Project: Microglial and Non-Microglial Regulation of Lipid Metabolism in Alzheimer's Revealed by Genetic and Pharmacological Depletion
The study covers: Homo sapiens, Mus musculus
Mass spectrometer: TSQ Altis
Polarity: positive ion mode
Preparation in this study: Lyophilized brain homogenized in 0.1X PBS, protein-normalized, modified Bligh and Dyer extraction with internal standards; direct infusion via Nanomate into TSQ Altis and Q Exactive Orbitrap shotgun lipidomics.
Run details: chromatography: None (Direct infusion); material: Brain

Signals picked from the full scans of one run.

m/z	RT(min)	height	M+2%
610.9	0.04	2.1e5	-
869.8	0.05	2.2e5	-
963.5	0.05	1.7e5	-
684.8	0.06	2.5e5	-
902.1	0.06	2.3e5	-
864.2	0.06	2.0e5	-
912.1	0.06	1.4e5	-
578.8	0.07	2.4e5	-
697.8	0.07	2.2e5	-
656.0	0.08	2.3e5	-
637.1	0.08	2.3e5	-
991.9	0.08	1.5e5	-
615.9	0.08	1.3e5	-
965.8	0.09	1.7e5	-
596.0	0.09	1.4e5	-
986.5	0.09	1.4e5	-
959.9	0.09	1.3e5	-
568.1	0.10	1.9e5	-
648.6	0.11	2.3e5	-
624.0	0.11	2.0e5	-
862.0	0.11	9.3e4	-
618.0	0.12	2.0e5	-
655.5	0.12	1.9e5	-
658.0	0.12	1.7e5	-
978.1	0.12	1.7e5	-
909.6	0.13	2.3e5	-
552.0	0.13	2.1e5	-
667.8	0.13	2.0e5	-
856.9	0.13	2.2e5	-
699.7	0.15	2.0e5	-
626.7	0.17	2.1e5	-
581.2	0.18	2.2e5	-
856.0	0.18	1.9e5	-
652.7	0.19	2.4e5	-
926.5	0.19	2.1e5	-
973.9	0.19	1.7e5	-
920.9	0.19	1.2e5	-
616.9	0.20	2.6e5	-
917.1	0.20	2.5e5	-
901.0	0.20	2.5e5	-
887.8	0.20	2.4e5	-
877.6	0.20	2.3e5	-
904.8	0.20	2.0e5	-
992.2	0.20	2.0e5	-
926.0	0.20	1.9e5	-
967.9	0.20	1.7e5	-
990.0	0.20	1.7e5	-
881.0	0.20	1.6e5	-
944.1	0.20	1.6e5	-
985.3	0.20	1.4e5	-
612.4	0.21	2.5e5	-
927.7	0.21	2.5e5	-
981.5	0.21	2.4e5	-
716.0	0.21	2.3e5	-
620.6	0.21	2.1e5	-
541.1	0.21	2.1e5	-
914.0	0.21	2.1e5	-
626.3	0.21	2.1e5	-
881.3	0.21	1.9e5	-
672.8	0.21	1.8e5	-
521.5	0.21	1.6e5	-
971.0	0.21	1.0e5	-
642.7	0.22	2.6e5	-
625.4	0.22	2.5e5	-
865.6	0.22	2.4e5	-
579.2	0.22	2.3e5	-
617.7	0.22	2.1e5	-
668.2	0.22	1.8e5	-
635.0	0.22	1.7e5	-
886.0	0.22	1.6e5	-
996.1	0.22	1.4e5	-
962.2	0.22	1.3e5	-
662.8	0.23	2.2e5	-
659.8	0.23	2.1e5	-
633.9	0.23	2.0e5	-
988.1	0.23	1.8e5	-
628.0	0.23	1.5e5	-
940.8	0.23	2.4e5	-
637.7	0.23	2.4e5	-
959.5	0.23	2.3e5	-
671.1	0.23	2.1e5	-
616.0	0.23	2.1e5	-
596.2	0.23	2.0e5	-
876.2	0.25	2.1e5	-
713.1	0.25	2.0e5	-
940.1	0.25	1.8e5	-
534.0	0.26	1.7e5	-
607.6	0.26	1.7e5	-
927.1	0.26	1.6e5	-
986.4	0.26	1.2e5	-
569.8	0.28	2.4e5	-
673.5	0.28	1.2e5	-
963.1	0.28	1.1e5	-
975.0	0.28	1.1e5	-
941.6	0.28	2.1e5	-
586.5	0.28	1.7e5	-
958.1	0.28	1.7e5	-
923.0	0.28	1.1e5	-
564.4	0.29	1.9e5	-
934.1	0.29	1.7e5	-
